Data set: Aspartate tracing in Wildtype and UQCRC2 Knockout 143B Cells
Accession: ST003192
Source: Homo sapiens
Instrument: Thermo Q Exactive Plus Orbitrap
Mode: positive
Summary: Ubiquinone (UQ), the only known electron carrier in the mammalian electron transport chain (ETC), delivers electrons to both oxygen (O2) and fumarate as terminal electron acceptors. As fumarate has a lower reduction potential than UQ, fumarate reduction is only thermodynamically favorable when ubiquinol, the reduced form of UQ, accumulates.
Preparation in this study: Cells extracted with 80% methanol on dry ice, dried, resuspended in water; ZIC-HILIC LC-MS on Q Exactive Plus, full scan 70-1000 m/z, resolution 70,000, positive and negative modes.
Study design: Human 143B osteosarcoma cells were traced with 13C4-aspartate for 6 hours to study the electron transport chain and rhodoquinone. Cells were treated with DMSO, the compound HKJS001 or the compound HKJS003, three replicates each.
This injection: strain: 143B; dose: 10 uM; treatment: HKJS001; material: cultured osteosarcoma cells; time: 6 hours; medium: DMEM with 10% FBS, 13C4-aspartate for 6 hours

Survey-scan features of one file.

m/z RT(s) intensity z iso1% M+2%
125.000 529 5.9e6 1 4 -
86.097 529 4.6e6 1 5 -
98.984 529 3.6e6 - - -
216.063 529 3.0e5 - - -
367.139 530 9.7e7 1 11 2
185.070 530 2.9e6 1 6 -
550.205 530 2.6e6 1 14 -
427.105 530 2.1e6 - - -
396.164 530 3.1e5 - - -
184.057 532 1.1e6 - - -
184.091 532 1.1e6 - - -
151.070 533 1.8e6 - - -
184.156 533 7.7e5 - - -
166.062 533 5.0e5 - - -
378.123 533 4.2e5 - - -
339.107 533 4.0e5 - - -
84.045 534 1.4e7 1 6 4
395.160 534 1.8e6 - - -
133.060 534 8.4e5 - - -
389.121 534 6.9e5 - - -
106.050 534 6.6e5 - - -
183.990 534 6.5e5 - - -
184.153 534 6.1e5 - - -
428.108 534 3.3e5 - - -
286.590 536 2.9e5 - - -
148.060 537 5.8e7 1 6 1
130.050 537 2.4e7 1 6 1
206.055 537 2.1e6 - - -
100.112 537 1.5e6 - - -
262.050 539 5.3e6 1 6 -
184.084 539 2.4e6 - - -
151.070 539 1.8e6 - - -
222.029 539 6.2e5 - - -
353.095 539 3.3e5 - - -
149.057 539 2.5e5 - - -
74.097 540 7.2e6 - - -
171.149 540 7.0e6 - - -
159.076 540 6.6e6 1 7 1
102.055 540 4.7e6 1 7 -
147.076 540 2.5e6 - - -
113.071 540 5.8e5 - - -
176.103 541 5.6e6 1 6 -
115.087 541 2.9e5 - - -
134.045 543 2.2e6 1 6 -
110.071 543 1.5e6 1 8 -
149.023 543 1.4e6 - - -
198.085 543 3.3e5 - - -
144.065 543 2.7e5 - - -
156.077 544 4.1e6 - - -
162.076 544 3.9e5 - - -
116.071 544 2.6e5 - - -
147.076 546 3.1e6 - - -
88.040 547 7.5e5 1 7 -
116.034 547 4.0e5 - - -
91.050 547 3.8e5 - - -
428.036 547 3.4e5 1 15 -
74.024 547 2.9e5 - - -
134.045 549 3.0e6 1 5 -
138.058 549 1.5e6 - - -
74.097 550 8.0e6 - - -
130.159 552 1.9e6 - - -
216.014 552 3.3e5 - - -
114.066 552 2.6e5 - - -
212.043 553 8.4e6 1 4 1
171.149 553 7.7e6 - - -
113.107 553 1.6e6 - - -
149.023 553 1.4e6 - - -
423.078 553 4.3e5 - - -
132.077 553 2.9e5 - - -
88.076 554 8.7e6 - - -
608.088 554 8.5e5 1 27 7
245.113 557 1.0e6 1 11 -
204.086 557 7.5e5 - - -
138.055 557 5.2e5 - - -
276.119 562 3.4e5 1 12 -
88.076 563 9.2e6 - - -
74.097 563 8.6e6 - - -
215.154 565 4.1e5 - - -
156.077 566 2.7e6 - - -
113.107 566 1.5e6 - - -
277.139 566 8.8e5 1 12 -
74.097 568 8.3e6 - - -
114.091 568 6.9e5 - - -
118.086 569 1.1e6 - - -
231.097 569 3.5e5 - - -
156.077 570 2.6e6 - - -
146.165 572 7.3e5 1 8 -
250.051 572 3.8e5 - - -
123.040 573 9.8e5 1 11 15
234.077 573 5.4e5 1 8 -
130.050 579 2.1e6 - - -
215.154 579 1.1e6 1 15 -
157.080 579 5.4e5 - - -
243.185 579 2.6e5 - - -
88.076 586 8.1e6 - - -
336.893 588 3.7e5 - - -
171.149 589 7.6e6 - - -
223.074 589 2.7e6 1 8 5
130.050 589 1.8e6 - - -
416.860 589 6.0e5 - - -
74.097 591 8.6e6 - - -
113.107 591 1.5e6 - - -
118.086 591 1.2e6 - - -
114.091 595 7.2e5 - - -
88.076 597 8.2e6 - - -
171.149 600 7.8e6 - - -
119.086 600 4.5e5 - - -
508.002 604 1.3e6 1 12 5
186.016 608 8.7e5 1 3 -
88.040 608 3.3e5 - - -
113.107 610 1.5e6 - - -
74.097 611 8.3e6 - - -
104.107 611 3.1e6 1 6 -
405.009 613 6.4e5 1 14 -
291.129 614 3.1e5 1 14 -
122.071 617 3.7e5 - - -
265.111 618 7.4e5 1 14 -
74.097 621 8.0e6 - - -
88.076 623 9.1e6 - - -
242.642 623 5.7e5 2 25 -
350.155 626 3.5e5 1 16 -
88.076 627 9.1e6 - - -
305.097 627 7.4e5 1 12 -
277.103 630 9.5e5 1 11 -
88.076 633 8.8e6 - - -
144.982 633 1.4e6 - - -
215.154 633 4.5e5 - - -
114.091 634 6.5e5 - - -
203.150 634 3.5e5 1 8 -
123.055 640 3.7e6 - - -
203.006 640 4.1e5 1 11 -
113.107 643 1.5e6 - - -
88.076 645 9.1e6 - - -
171.149 645 7.9e6 - - -
215.153 645 4.3e5 1 16 -
613.158 651 2.0e6 1 25 11
146.980 651 6.6e5 - - -
635.142 651 3.0e5 1 24 -
74.097 658 8.0e6 - - -
113.107 658 1.5e6 - - -
74.097 661 7.6e6 - - -
114.091 661 7.1e5 - - -
215.153 662 2.9e5 - - -
74.097 664 7.8e6 - - -
88.076 665 9.4e6 - - -
249.071 665 4.8e5 1 9 -
189.160 674 4.1e5 1 10 -
114.091 675 7.1e5 - - -
88.076 680 9.5e6 - - -
123.055 683 4.0e6 - - -
119.086 686 5.4e5 - - -
88.076 687 1.0e7 1 5 -
74.097 687 8.5e6 - - -
113.107 687 1.7e6 - - -
74.097 690 9.0e6 - - -
116.071 691 4.5e5 - - -
133.097 694 3.8e5 - - -
215.154 702 3.6e5 - - -
113.107 706 1.7e6 - - -
144.102 707 2.5e5 - - -
161.128 710 3.3e5 - - -
171.149 715 8.0e6 - - -
215.153 716 2.8e5 - - -
74.097 719 8.4e6 - - -
88.076 726 1.0e7 - - -
74.097 728 8.2e6 - - -
74.097 732 8.9e6 - - -
131.085 732 9.4e5 - - -
118.086 737 1.1e6 - - -
114.091 737 7.3e5 - - -
215.153 737 4.3e5 - - -
171.149 738 7.8e6 - - -
113.107 741 1.8e6 - - -
130.086 741 5.8e5 - - -
113.107 745 1.7e6 - - -
147.113 748 2.1e6 - - -
215.154 751 5.6e5 - - -
88.076 753 1.0e7 - - -
74.097 753 9.5e6 1 5 -
157.079 753 2.9e5 - - -
118.086 754 1.2e6 - - -
246.181 754 6.5e5 - - -
84.081 756 1.3e6 1 6 -
114.091 756 7.2e5 - - -
130.086 757 2.4e6 1 8 -
147.113 758 3.4e6 1 7 -
171.149 760 7.9e6 - - -
131.085 760 9.3e5 - - -
118.086 761 1.1e6 - - -
113.107 763 1.8e6 - - -
114.091 763 7.4e5 - - -
88.076 764 1.0e7 - - -
95.061 764 3.4e5 - - -
304.066 764 2.7e5 1 11 -
322.076 766 1.6e6 1 13 3
118.086 766 1.1e6 - - -
344.058 767 7.6e5 1 11 -
367.134 767 3.1e5 1 12 -
171.149 772 7.7e6 - - -
119.086 776 5.7e5 - - -
